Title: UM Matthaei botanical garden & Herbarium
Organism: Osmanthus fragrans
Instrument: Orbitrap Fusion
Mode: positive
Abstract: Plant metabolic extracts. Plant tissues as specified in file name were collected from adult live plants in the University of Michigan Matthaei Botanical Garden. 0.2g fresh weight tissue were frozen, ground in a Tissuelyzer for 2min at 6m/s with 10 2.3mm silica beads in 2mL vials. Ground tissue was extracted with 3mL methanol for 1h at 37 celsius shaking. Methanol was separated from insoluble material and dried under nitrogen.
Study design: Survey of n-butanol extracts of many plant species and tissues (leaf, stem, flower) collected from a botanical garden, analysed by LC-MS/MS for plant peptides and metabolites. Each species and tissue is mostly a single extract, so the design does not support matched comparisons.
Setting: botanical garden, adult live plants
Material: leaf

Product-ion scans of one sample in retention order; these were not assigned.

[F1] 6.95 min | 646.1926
m/z 121.065, Int. 1.00
m/z 137.023, Int. 0.16
m/z 193.050, Int. 0.05
m/z 244.097, Int. 0.26
m/z 258.112, Int. 0.26
m/z 260.092, Int. 0.31
m/z 260.119, Int. 0.04
m/z 274.107, Int. 0.10
m/z 542.519, Int. 0.03
m/z 586.168, Int. 0.07

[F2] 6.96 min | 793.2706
m/z 121.065, Int. 1.00
m/z 163.039, Int. 0.17
m/z 325.093, Int. 0.07
m/z 331.117, Int. 0.07
m/z 349.129, Int. 0.13
m/z 469.187, Int. 0.05

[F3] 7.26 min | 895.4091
m/z 353.099, Int. 0.03
m/z 357.131, Int. 0.13
m/z 385.126, Int. 0.52
m/z 459.199, Int. 1.00

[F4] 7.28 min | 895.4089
m/z 353.100, Int. 0.04
m/z 357.131, Int. 0.11
m/z 385.126, Int. 0.49
m/z 459.199, Int. 1.00

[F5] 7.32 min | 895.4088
m/z 353.099, Int. 0.04
m/z 357.131, Int. 0.12
m/z 385.125, Int. 0.63
m/z 459.199, Int. 1.00

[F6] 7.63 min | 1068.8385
m/z 86.097, Int. 0.06
m/z 437.284, Int. 0.10
m/z 496.358, Int. 1.00
m/z 1068.838, Int. 0.21

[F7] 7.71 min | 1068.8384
m/z 86.097, Int. 0.07
m/z 437.285, Int. 0.11
m/z 496.358, Int. 1.00
m/z 1068.837, Int. 0.18

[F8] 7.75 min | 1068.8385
m/z 86.097, Int. 0.07
m/z 437.285, Int. 0.11
m/z 496.358, Int. 1.00
m/z 1068.838, Int. 0.19

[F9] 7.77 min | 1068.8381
m/z 86.097, Int. 0.07
m/z 437.285, Int. 0.10
m/z 496.358, Int. 1.00
m/z 1068.839, Int. 0.22

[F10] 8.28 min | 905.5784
m/z 539.259, Int. 0.05
m/z 566.247, Int. 0.04
m/z 567.261, Int. 0.50
m/z 595.248, Int. 0.04
m/z 608.258, Int. 0.05
m/z 609.263, Int. 0.06
m/z 625.263, Int. 0.04
m/z 626.273, Int. 0.50
m/z 627.281, Int. 1.00
m/z 905.576, Int. 0.69

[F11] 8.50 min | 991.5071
m/z 332.145, Int. 0.05
m/z 333.151, Int. 1.00
m/z 334.154, Int. 0.07
m/z 337.666, Int. 0.03
m/z 407.188, Int. 0.10
m/z 551.231, Int. 0.12
m/z 667.398, Int. 0.03

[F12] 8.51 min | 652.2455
m/z 198.968, Int. 0.14
m/z 298.951, Int. 0.21
m/z 312.967, Int. 0.13
m/z 313.274, Int. 0.79
m/z 336.969, Int. 0.17
m/z 347.187, Int. 0.14
m/z 354.976, Int. 0.14
m/z 372.988, Int. 1.00
m/z 385.204, Int. 0.18
m/z 611.219, Int. 0.60
